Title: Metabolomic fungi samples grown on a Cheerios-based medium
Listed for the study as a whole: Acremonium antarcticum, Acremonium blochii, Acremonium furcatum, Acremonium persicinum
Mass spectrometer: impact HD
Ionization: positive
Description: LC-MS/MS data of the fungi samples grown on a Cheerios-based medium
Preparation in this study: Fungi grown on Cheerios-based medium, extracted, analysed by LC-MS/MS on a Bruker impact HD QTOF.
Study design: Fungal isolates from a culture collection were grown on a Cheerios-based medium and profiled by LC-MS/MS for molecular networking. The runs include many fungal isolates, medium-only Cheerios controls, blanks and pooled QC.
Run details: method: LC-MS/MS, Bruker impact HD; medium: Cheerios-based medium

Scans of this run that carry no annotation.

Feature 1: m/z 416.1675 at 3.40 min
81.0677(8.7) 91.0528(8.0) 121.0618(7.1) 121.1000(9.1) 123.0392(7.9) 147.1166(10.1) 162.0747(13.0) 166.0853(11.5) 215.0521(11.1) 416.1690(100.0)

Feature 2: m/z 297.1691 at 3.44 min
91.0539(12.8) 105.0703(10.0) 120.0789(17.2) 121.0999(9.0) 131.0835(100.0) 132.0864(8.6) 147.0436(17.3) 149.0931(40.7) 237.1116(11.4) 295.1852(9.6)

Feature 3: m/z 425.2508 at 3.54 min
114.0530(10.0) 123.0410(5.0) 145.0992(4.1) 237.1118(4.8) 243.0722(3.9) 341.1924(76.3) 342.1959(16.9) 407.2365(4.3) 423.2361(6.5) 425.2509(100.0)

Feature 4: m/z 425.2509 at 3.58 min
107.0842(2.2) 131.0826(2.8) 143.0306(3.6) 169.0470(2.4) 205.0632(2.7) 223.0961(2.1) 355.1730(2.8) 423.2410(2.1) 423.2634(2.5) 425.2518(100.0)

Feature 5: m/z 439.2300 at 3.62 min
123.0411(1.0) 124.0396(1.3) 131.0832(1.5) 143.0302(4.3) 187.0580(1.7) 205.0673(37.2) 206.0703(3.0) 409.2197(6.1) 437.2517(1.2) 439.2300(100.0)

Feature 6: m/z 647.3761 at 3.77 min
137.0568(3.1) 181.0831(5.2) 197.0780(4.3) 209.0773(4.2) 335.1823(100.0) 336.1870(18.0) 337.1639(5.7) 337.1912(5.0) 645.3654(4.6) 647.3761(20.9)

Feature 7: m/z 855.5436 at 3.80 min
217.0669(21.5) 218.0704(1.8) 437.2498(1.3) 439.2658(100.0) 440.2697(23.8) 441.2711(4.2)

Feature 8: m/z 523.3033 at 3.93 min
181.0815(8.0) 209.0768(7.9) 225.0741(8.8) 245.0857(8.9) 246.0875(10.4) 273.1440(100.0) 274.1506(10.8) 277.1787(15.2) 293.1729(9.4) 521.2881(8.3)

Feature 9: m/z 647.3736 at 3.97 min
123.0409(5.3) 163.0742(7.3) 195.0986(6.5) 207.0984(7.8) 225.1071(5.6) 283.1495(7.9) 329.1591(5.1) 335.2175(10.4) 337.1999(6.1) 647.3764(100.0)

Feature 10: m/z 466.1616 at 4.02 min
106.0275(4.0) 146.0221(4.5) 177.0410(2.2) 210.0752(100.0) 211.0791(12.0) 225.0652(79.4) 226.0680(11.6) 242.1019(2.6) 407.2406(15.9) 408.2434(3.7)

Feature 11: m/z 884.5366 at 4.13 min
355.2331(25.1) 369.2485(37.5) 412.2579(47.1) 426.2715(58.8) 497.3082(72.3) 511.3247(100.0) 512.3278(24.1) 643.3843(67.7) 737.4546(25.8) 882.2971(25.3)

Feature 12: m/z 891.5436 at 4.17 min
284.1961(13.5) 369.2493(27.6) 426.2708(48.7) 427.2734(11.8) 511.3238(100.0) 512.3265(29.1) 567.3512(7.9) 652.4034(10.6) 737.4563(7.3) 751.4712(12.1)

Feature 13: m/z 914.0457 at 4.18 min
284.1965(15.5) 369.2487(29.7) 370.2545(8.3) 426.2712(50.1) 427.2756(14.4) 511.3232(100.0) 512.3273(29.7) 652.4016(7.9) 751.4749(11.5) 781.4880(7.2)

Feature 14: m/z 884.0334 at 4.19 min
341.2177(23.3) 398.2386(80.0) 412.2506(19.7) 483.2906(100.0) 484.2943(37.6) 497.3081(28.1) 511.3227(19.9) 567.3492(24.5) 652.4007(26.2) 751.4750(23.5)

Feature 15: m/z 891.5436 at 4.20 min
284.1960(14.7) 369.2493(30.6) 426.2711(55.0) 427.2729(11.3) 497.3081(16.8) 511.3229(100.0) 512.3267(25.3) 553.3336(10.4) 638.3870(13.7) 737.4555(16.8)

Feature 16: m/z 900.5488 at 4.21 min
284.1958(13.8) 369.2487(30.7) 370.2532(6.8) 426.2707(52.1) 427.2749(11.7) 511.3236(100.0) 512.3275(26.1) 567.3500(9.4) 652.4034(13.1) 751.4716(13.9)

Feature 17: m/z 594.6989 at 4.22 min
269.1894(100.0) 270.1851(60.7) 284.1405(59.2) 284.1954(65.4) 285.1866(67.7) 369.2489(80.5) 412.2556(95.0) 426.2718(80.5) 497.3079(78.1) 511.3230(78.0)

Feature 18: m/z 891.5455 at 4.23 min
270.1813(17.8) 355.2346(30.8) 412.2559(74.9) 413.2590(15.8) 497.3092(100.0) 498.3123(26.1) 567.3511(16.5) 652.4050(23.0) 751.4727(22.4) 752.4783(11.7)

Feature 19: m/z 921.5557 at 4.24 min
284.1971(15.6) 369.2506(27.0) 426.2712(52.3) 427.2733(13.0) 482.2954(7.9) 511.3241(100.0) 512.3270(28.0) 581.3672(13.0) 666.4183(14.5) 765.4877(14.3)

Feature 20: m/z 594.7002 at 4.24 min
270.1808(100.0) 276.0871(87.5) 284.1386(69.2) 355.2332(51.8) 369.2488(35.4) 383.2075(40.6) 412.2547(93.1) 454.3012(37.5) 497.3097(56.4) 567.3508(53.0)

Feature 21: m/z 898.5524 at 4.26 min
284.1964(13.0) 369.2492(28.9) 426.2710(52.1) 427.2740(12.5) 511.3243(100.0) 512.3273(29.1) 567.3506(14.5) 652.4032(19.0) 751.4725(21.8) 752.4757(9.1)

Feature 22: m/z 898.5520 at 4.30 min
284.1964(15.0) 369.2494(33.6) 426.2712(57.5) 427.2738(13.0) 497.3086(11.3) 511.3240(100.0) 512.3278(26.9) 567.3514(15.9) 652.4039(20.8) 751.4731(21.0)

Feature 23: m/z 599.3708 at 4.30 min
159.0904(38.6) 199.1426(34.1) 284.1391(43.1) 284.1952(57.1) 369.2484(75.7) 426.2714(100.0) 454.3039(30.6) 482.2985(37.8) 511.3238(80.3) 567.3486(45.5)

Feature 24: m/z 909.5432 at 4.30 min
284.1965(17.3) 369.2486(30.7) 370.2533(10.4) 412.2564(12.3) 426.2713(64.8) 427.2739(17.0) 497.3070(14.5) 511.3242(100.0) 512.3265(30.4) 525.3374(12.8)

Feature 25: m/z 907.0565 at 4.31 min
284.1965(17.0) 369.2502(39.3) 426.2716(65.6) 427.2730(15.6) 440.2847(20.5) 497.3086(22.3) 511.3241(100.0) 512.3259(30.0) 525.3405(66.3) 526.3409(21.8)

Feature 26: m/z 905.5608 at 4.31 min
369.2491(30.1) 383.2647(19.7) 426.2721(59.1) 440.2866(29.2) 497.3082(23.6) 511.3234(80.4) 512.3243(19.8) 525.3403(100.0) 526.3419(27.4) 751.4722(16.9)

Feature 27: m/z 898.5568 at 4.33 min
270.1812(17.9) 355.2354(34.4) 412.2570(69.9) 413.2610(16.4) 497.3109(100.0) 498.3135(26.0) 511.3259(24.8) 581.3685(22.9) 666.4231(24.8) 765.4911(24.1)

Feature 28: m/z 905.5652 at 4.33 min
369.2509(20.9) 426.2731(37.3) 511.3263(100.0) 512.3292(29.0) 518.2178(34.6) 519.2208(10.2) 525.3421(9.4) 581.3683(11.4) 666.4210(14.2) 765.4911(20.5)

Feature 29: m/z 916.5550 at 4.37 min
199.1438(4.5) 284.1971(15.3) 369.2509(29.9) 370.2534(6.4) 426.2730(57.1) 427.2755(13.7) 483.3309(3.9) 511.3259(100.0) 512.3288(26.6) 513.3326(5.6)

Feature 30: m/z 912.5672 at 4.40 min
369.2510(18.4) 383.2652(24.9) 426.2712(41.8) 440.2881(28.0) 511.3246(38.9) 525.3405(100.0) 526.3431(28.1) 581.3656(19.0) 666.4186(18.7) 765.4944(17.1)

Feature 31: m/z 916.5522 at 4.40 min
369.2527(21.6) 383.2652(39.6) 384.2652(25.4) 426.2710(75.4) 440.2869(29.6) 441.2929(23.9) 511.3242(100.0) 512.3270(33.9) 525.3398(92.0) 526.3421(49.8)

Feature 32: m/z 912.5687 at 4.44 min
318.2990(46.4) 369.2502(23.9) 383.2632(27.6) 398.2400(60.0) 426.2709(25.2) 440.2857(48.9) 511.3258(49.8) 525.3374(100.0) 526.3387(29.0) 765.4906(22.4)

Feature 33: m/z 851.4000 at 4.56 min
119.0823(3.5) 161.1069(4.1) 279.2316(3.5) 281.1369(3.5) 318.2990(5.6) 437.1938(100.0) 438.1571(12.2) 438.1952(26.6) 439.1974(7.4) 443.3454(4.7)

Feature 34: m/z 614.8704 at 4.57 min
213.1221(21.6) 256.1283(100.0) 257.1307(13.6) 312.1912(41.9) 327.2021(11.8) 355.1971(54.2) 369.2136(18.9) 411.2610(27.2) 454.2648(30.0) 539.3180(22.7)

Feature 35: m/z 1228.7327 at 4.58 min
256.1291(13.8) 355.1968(25.3) 369.2117(14.3) 454.2663(100.0) 455.2696(19.5) 468.2801(24.5) 624.3719(10.5) 864.5204(33.5) 865.5256(14.8) 1077.6337(15.0)

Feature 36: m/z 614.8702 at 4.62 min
256.1285(100.0) 257.1321(23.3) 270.1444(57.2) 284.1610(26.8) 298.1756(30.0) 369.2137(81.7) 383.2279(37.5) 397.2430(18.8) 468.2814(34.3) 610.3588(29.3)

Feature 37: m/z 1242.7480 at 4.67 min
270.1439(10.2) 369.2128(36.9) 454.2652(23.4) 468.2816(100.0) 469.2840(26.7) 624.3711(10.7) 878.5358(25.5) 879.5385(12.2) 1091.6469(17.8) 1092.6506(10.6)

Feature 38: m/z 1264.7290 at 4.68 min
269.1369(0.8) 455.2644(0.9) 468.2807(2.9) 469.2706(1.3) 640.8508(4.4) 641.3510(3.1) 641.8516(1.3) 879.5330(1.0) 1092.6490(1.0) 1264.7296(100.0)

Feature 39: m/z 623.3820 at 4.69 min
213.1221(23.5) 256.1281(100.0) 257.1315(13.1) 270.1440(12.7) 312.1914(42.5) 369.2129(60.8) 370.2157(12.4) 411.2604(29.2) 468.2816(27.9) 539.3184(22.7)

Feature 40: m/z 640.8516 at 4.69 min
123.0399(3.4) 256.1278(6.0) 369.2154(3.0) 551.3015(5.6) 561.1382(6.8) 579.1511(3.6) 631.8447(5.7) 632.3485(4.7) 639.1741(4.8) 640.8522(100.0)

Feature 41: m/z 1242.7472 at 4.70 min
256.1277(15.4) 369.2125(37.4) 370.2157(7.4) 468.2809(100.0) 469.2841(25.6) 482.2960(9.4) 624.3707(9.5) 878.5346(24.7) 879.5372(11.8) 1091.6467(12.5)

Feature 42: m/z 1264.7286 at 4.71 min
369.2101(1.1) 370.2144(1.0) 468.2811(2.9) 469.2931(1.5) 640.8405(2.0) 641.3488(1.7) 641.8550(1.9) 839.5066(1.2) 879.5380(1.2) 1264.7266(100.0)

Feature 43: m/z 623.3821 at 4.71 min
213.1221(23.0) 256.1282(100.0) 257.1312(14.8) 270.1442(10.1) 312.1908(37.8) 369.2126(54.0) 370.2158(12.0) 411.2600(24.1) 468.2811(25.7) 539.3190(17.7)

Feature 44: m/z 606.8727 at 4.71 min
197.1275(25.5) 256.1286(100.0) 257.1327(11.6) 296.1954(33.6) 327.2022(15.8) 355.1979(34.9) 369.2122(36.5) 395.2639(20.5) 454.2648(23.5) 523.3260(13.8)

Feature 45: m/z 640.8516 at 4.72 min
123.0399(12.1) 181.0793(8.2) 209.0802(9.0) 267.1154(6.2) 270.1412(5.9) 325.1581(6.0) 337.2754(6.8) 551.3083(7.2) 639.3135(5.9) 640.8502(100.0)

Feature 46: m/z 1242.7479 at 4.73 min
256.1272(15.2) 369.2116(37.4) 383.2266(12.8) 468.2799(100.0) 469.2831(25.4) 482.2971(33.5) 864.5228(11.7) 878.5363(20.1) 879.5385(11.9) 1091.6476(12.4)

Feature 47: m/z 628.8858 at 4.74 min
142.0846(11.3) 213.1213(19.0) 270.1441(100.0) 271.1471(15.5) 312.1907(44.1) 383.2279(49.5) 411.2605(24.2) 482.2967(23.9) 539.3190(21.0) 624.3716(14.6)

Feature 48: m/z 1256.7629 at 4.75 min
270.1437(20.2) 369.2127(12.8) 383.2276(38.1) 468.2806(47.3) 482.2967(100.0) 483.2999(27.6) 878.5361(12.4) 892.5512(23.9) 1105.6643(20.5) 1106.6658(13.1)

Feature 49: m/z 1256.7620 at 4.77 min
270.1439(21.0) 369.2128(26.3) 383.2282(38.5) 468.2812(77.0) 469.2844(18.3) 482.2969(100.0) 483.3003(26.5) 878.5347(21.0) 892.5504(26.4) 1105.6641(26.3)

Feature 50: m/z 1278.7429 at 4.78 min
184.0725(2.6) 468.2806(1.8) 482.2995(2.2) 483.2985(1.1) 520.3392(3.1) 542.3240(2.7) 647.8565(3.6) 648.3687(1.2) 701.3755(1.5) 1278.7449(100.0)

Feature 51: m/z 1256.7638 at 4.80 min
270.1442(18.2) 369.2130(19.2) 383.2285(36.2) 468.2815(60.2) 469.2844(14.7) 482.2969(100.0) 483.3006(25.4) 878.5363(16.4) 892.5519(24.5) 1105.6642(21.4)

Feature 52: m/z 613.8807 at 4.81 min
197.1271(35.8) 256.1282(100.0) 270.1447(64.4) 296.1964(60.8) 369.2124(75.4) 383.2282(17.1) 395.2650(36.8) 468.2805(36.0) 523.3233(30.2) 608.3758(20.3)

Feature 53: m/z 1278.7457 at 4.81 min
369.2013(0.7) 384.2324(0.7) 468.2806(2.9) 482.3009(1.4) 483.2975(1.0) 647.8580(2.6) 648.3596(2.3) 648.8633(1.4) 878.5298(0.9) 1278.7429(100.0)

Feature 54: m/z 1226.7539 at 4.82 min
256.1281(12.5) 369.2128(32.3) 454.2664(8.8) 468.2814(100.0) 469.2842(27.4) 608.3788(14.1) 862.5424(17.0) 863.5443(8.5) 1075.6499(16.2) 1076.6576(9.5)

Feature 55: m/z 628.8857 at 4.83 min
213.1214(42.4) 256.1283(100.0) 270.1440(88.8) 312.1911(66.4) 369.2133(54.2) 383.2292(43.6) 411.2603(45.1) 468.2813(26.5) 482.2966(22.4) 539.3190(39.5)

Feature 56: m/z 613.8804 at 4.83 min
197.1273(19.8) 256.1281(100.0) 257.1314(13.2) 296.1967(35.9) 369.2129(59.0) 370.2160(11.3) 395.2661(24.1) 468.2816(27.3) 523.3250(19.5) 608.3770(20.7)

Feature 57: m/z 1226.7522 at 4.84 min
256.1280(15.9) 369.2132(34.9) 370.2171(7.6) 468.2815(100.0) 469.2846(27.2) 523.3242(7.1) 608.3763(15.0) 862.5416(14.8) 863.5405(7.4) 1075.6548(10.3)

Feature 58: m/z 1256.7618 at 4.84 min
270.1444(24.7) 369.2148(24.0) 383.2278(30.5) 468.2812(69.2) 482.2963(100.0) 483.3014(28.1) 520.3394(42.5) 542.3214(20.2) 892.5516(18.8) 1105.6698(21.0)

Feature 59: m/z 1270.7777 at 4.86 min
270.1436(15.4) 383.2285(36.6) 384.2318(7.7) 482.2966(100.0) 483.2999(28.2) 638.3871(11.1) 892.5498(23.3) 893.5544(11.5) 1119.6777(12.6) 1120.6798(8.5)

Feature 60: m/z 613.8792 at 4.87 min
181.0817(21.9) 183.1117(31.9) 256.1294(100.0) 270.1424(92.3) 282.1804(47.2) 369.2099(68.3) 383.2284(43.3) 468.2824(33.9) 482.2934(30.4) 509.3104(25.0)
